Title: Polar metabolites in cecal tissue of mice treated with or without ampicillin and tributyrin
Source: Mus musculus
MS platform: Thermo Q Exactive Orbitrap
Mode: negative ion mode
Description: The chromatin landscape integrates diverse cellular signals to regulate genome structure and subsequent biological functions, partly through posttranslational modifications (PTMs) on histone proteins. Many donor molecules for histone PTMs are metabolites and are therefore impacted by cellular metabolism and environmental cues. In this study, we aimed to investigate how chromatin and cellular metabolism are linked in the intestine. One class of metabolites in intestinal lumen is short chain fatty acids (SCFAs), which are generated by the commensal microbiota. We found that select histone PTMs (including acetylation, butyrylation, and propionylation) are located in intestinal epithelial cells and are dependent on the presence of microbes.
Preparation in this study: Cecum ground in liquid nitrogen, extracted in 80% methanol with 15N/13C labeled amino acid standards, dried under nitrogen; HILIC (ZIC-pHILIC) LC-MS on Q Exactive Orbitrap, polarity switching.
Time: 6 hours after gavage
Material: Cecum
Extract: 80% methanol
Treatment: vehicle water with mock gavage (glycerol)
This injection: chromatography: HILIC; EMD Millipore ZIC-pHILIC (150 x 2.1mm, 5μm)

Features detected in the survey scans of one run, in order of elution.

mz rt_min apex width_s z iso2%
587.031 17.28 1.2e5 17 1 -
700.982 17.28 7.9e4 17 1 11
782.985 17.28 3.1e4 15 1 -
130.087 17.30 2.8e4 83 - -
603.004 17.31 7.1e4 17 1 -
722.964 17.31 4.2e4 15 1 9
706.990 17.31 4.1e4 17 1 -
869.047 17.31 3.1e4 15 1 -
460.028 17.34 6.7e4 16 1 -
482.010 17.34 6.3e4 17 - -
481.051 17.34 4.6e4 16 1 -
102.056 17.37 4.8e4 116 - -
497.985 17.37 3.4e4 16 - -
725.110 17.37 3.0e4 12 1 -
73.001 17.40 1.2e5 8 - -
202.997 17.40 7.3e4 37 - -
241.012 17.40 6.3e4 19 - -
297.011 17.40 3.0e4 52 - -
423.023 17.40 2.9e4 14 - -
242.034 17.43 9.3e4 19 - -
189.088 17.43 7.0e4 17 - -
60.977 17.43 4.7e4 17 - -
125.900 17.46 4.0e4 10 - -
62.997 17.50 1.6e5 372 - -
404.014 17.50 4.9e4 17 - -
153.000 17.50 4.4e4 21 - -
287.089 17.50 4.3e4 602 - -
316.023 17.50 3.2e4 19 - -
255.233 17.50 3.1e4 99 - -
620.021 17.50 3.1e4 17 1 -
536.070 17.50 3.0e4 17 1 -
61.996 17.53 2.5e5 161 - -
118.966 17.53 4.6e4 77 - -
232.944 17.53 3.2e4 43 - -
110.025 17.53 3.1e4 126 - -
742.070 17.54 1.4e5 17 1 -
182.997 17.56 5.7e4 21 - -
175.036 17.59 1.6e5 17 - -
132.030 17.59 1.5e5 19 - -
356.999 17.63 3.9e4 17 - -
210.950 17.63 3.1e4 62 - -
241.059 17.63 2.9e4 29 - -
217.974 17.63 2.8e4 10 - -
133.051 17.63 2.8e4 29 - -
73.001 17.66 1.3e5 27 - -
121.030 17.66 1.2e5 64 - -
89.005 17.66 3.5e4 21 - -
98.967 17.66 3.0e4 73 - -
109.041 17.69 2.1e5 120 1 -
145.052 17.69 7.2e4 8 - -
121.052 17.69 6.8e4 8 - -
110.036 17.69 6.1e4 8 - -
188.982 17.69 5.6e4 27 - -
136.052 17.69 5.4e4 10 - -
61.008 17.69 4.7e4 10 - -
91.030 17.69 4.3e4 6 - -
103.004 17.69 4.3e4 73 - -
92.026 17.69 4.1e4 8 - -
150.067 17.69 3.0e4 8 - -
151.040 17.72 2.8e4 35 - -
275.089 17.76 2.8e5 14 1 -
111.009 17.76 1.0e5 39 - -
307.151 17.76 3.1e4 29 - -
165.019 17.79 2.4e5 75 - -
61.008 17.79 4.6e4 21 - -
100.988 17.79 2.8e4 14 - -
490.180 17.79 4.3e4 16 1 5
118.999 17.82 9.5e4 23 - -
89.941 17.82 4.0e4 107 - -
112.040 17.82 3.6e4 109 - -
165.040 17.85 1.9e5 33 1 -
122.025 17.85 1.3e5 122 - -
160.976 17.85 4.8e4 71 - -
149.009 17.85 3.6e4 8 - -
653.157 17.86 1.0e5 14 1 10
120.994 17.88 8.4e4 19 - -
130.984 17.88 5.9e4 71 - -
371.538 17.88 3.4e4 14 - -
135.971 17.88 3.2e4 75 - -
90.972 17.88 2.8e4 25 - -
744.085 17.89 1.4e5 18 1 6
60.977 17.92 4.0e4 14 - -
114.989 17.92 2.8e4 41 - -
554.063 17.92 4.5e4 16 2 -
164.957 17.95 2.7e5 91 - -
170.991 17.95 2.2e5 21 - -
112.052 17.95 1.6e5 6 - -
289.068 17.95 1.5e5 14 - -
271.057 17.95 1.3e5 14 1 -
77.004 17.95 3.6e4 23 - -
185.007 17.95 3.5e4 64 - -
546.076 17.96 6.9e4 16 2 -
106.041 17.98 2.0e5 8 - -
84.991 17.98 1.1e5 56 - -
190.036 17.98 1.1e5 16 - -
230.997 17.98 8.8e4 19 - -
125.900 17.98 3.3e4 18 - -
232.932 17.98 2.9e4 43 - -
270.900 17.98 2.8e4 37 - -
205.035 18.01 5.2e4 21 - -
226.966 18.01 2.8e4 18 - -
116.929 18.05 1.2e5 52 - -
194.906 18.05 3.6e4 41 - -
172.958 18.05 3.1e4 31 - -
338.066 18.08 1.0e5 14 1 -
259.013 18.08 5.6e4 14 - -
106.041 18.11 1.6e5 10 - -
168.981 18.11 9.4e4 15 - -
107.036 18.11 4.3e4 8 - -
125.900 18.11 3.5e4 10 - -
153.000 18.14 4.1e4 23 - -
588.076 18.15 2.1e5 15 1 4
655.111 18.15 7.6e4 9 1 -
731.104 18.15 7.0e4 9 1 -
791.041 18.15 4.2e4 11 - -
753.086 18.15 3.4e4 11 1 -
166.975 18.18 2.2e5 13 - -
362.121 18.18 2.0e5 13 1 3
112.052 18.18 1.5e5 21 - -
236.023 18.18 7.3e4 13 - -
195.051 18.18 3.6e4 85 - -
769.060 18.18 9.9e4 9 1 15
709.122 18.18 9.0e4 11 1 -
807.015 18.18 6.3e4 11 1 27
693.065 18.18 6.1e4 11 1 -
275.088 18.21 3.0e5 11 1 -
121.030 18.21 1.0e5 133 - -
61.009 18.21 3.8e4 11 - -
125.900 18.21 3.3e4 7 - -
671.084 18.21 2.9e5 11 1 17
747.078 18.21 1.6e5 9 1 20
844.972 18.21 4.0e4 13 - -
728.058 18.21 3.6e4 9 1 -
739.051 18.21 3.0e4 9 - -
695.049 18.21 2.9e4 11 - -
306.076 18.24 9.1e4 25 - -
261.073 18.24 3.6e4 7 - -
709.039 18.24 1.6e5 11 1 28
785.033 18.24 1.2e5 13 1 27
610.114 18.24 5.1e4 15 - -
698.048 18.24 4.9e4 9 2 -
679.068 18.24 4.2e4 11 2 -
747.036 18.24 2.9e4 9 2 -
96.960 18.27 1.5e5 6 - -
111.009 18.27 9.8e4 27 - -
706.035 18.27 8.6e4 9 1 29
822.989 18.27 7.5e4 13 1 32
860.944 18.27 5.5e4 9 1 -
687.557 18.27 4.3e4 8 1 -
667.064 18.27 4.2e4 17 - -
717.026 18.27 4.2e4 11 2 -
755.025 18.27 4.1e4 9 2 -
668.064 18.27 3.2e4 15 - -
756.024 18.27 3.2e4 8 2 -
706.537 18.27 3.1e4 9 - -
520.917 18.27 3.1e4 23 - -
736.044 18.27 2.9e4 11 2 -
766.014 18.27 2.9e4 9 2 -
774.001 18.27 2.8e4 8 2 -
98.025 18.30 1.0e5 120 - -
306.067 18.30 6.8e4 17 2 -
60.977 18.30 3.8e4 25 - -
238.128 18.30 3.4e4 29 - -
272.089 18.30 3.0e4 15 - -
482.961 18.31 2.1e5 19 1 -
808.974 18.31 8.0e4 10 1 44
762.970 18.31 4.6e4 10 1 48
793.973 18.31 3.8e4 8 2 -
726.515 18.31 3.2e4 8 - -
725.514 18.31 3.1e4 10 - -
743.990 18.31 2.8e4 6 1 -
85.030 18.33 1.4e5 17 - -
170.021 18.33 1.3e5 14 - -
307.151 18.33 5.8e4 11 - -
324.047 18.36 6.4e4 8 - -
61.009 18.36 2.9e4 10 - -
554.124 18.37 6.5e4 15 1 9
343.025 18.40 5.8e4 8 - -
143.035 18.40 3.0e4 64 - -
112.052 18.43 1.5e5 12 - -
139.975 18.43 8.0e4 8 - -
61.008 18.43 3.8e4 18 - -
302.839 18.46 4.7e4 20 - -
442.017 18.47 4.5e4 22 1 -
98.956 18.50 1.3e5 16 - -
134.916 18.50 2.9e4 14 - -
180.922 18.53 9.9e4 16 - -
145.014 18.53 4.1e4 51 - -
458.735 18.57 3.2e4 29 - -
604.716 18.57 2.9e4 29 - -
574.723 18.57 2.8e4 29 - -
184.926 18.59 5.8e4 26 - -
146.961 18.59 4.1e4 10 - -
131.961 18.59 3.0e4 26 - -
488.746 18.60 6.1e4 29 - -
572.707 18.60 4.1e4 29 - -
460.751 18.60 3.6e4 31 - -
542.696 18.60 3.0e4 29 - -
268.887 18.63 1.6e5 22 - -
126.031 18.63 1.3e5 105 - -
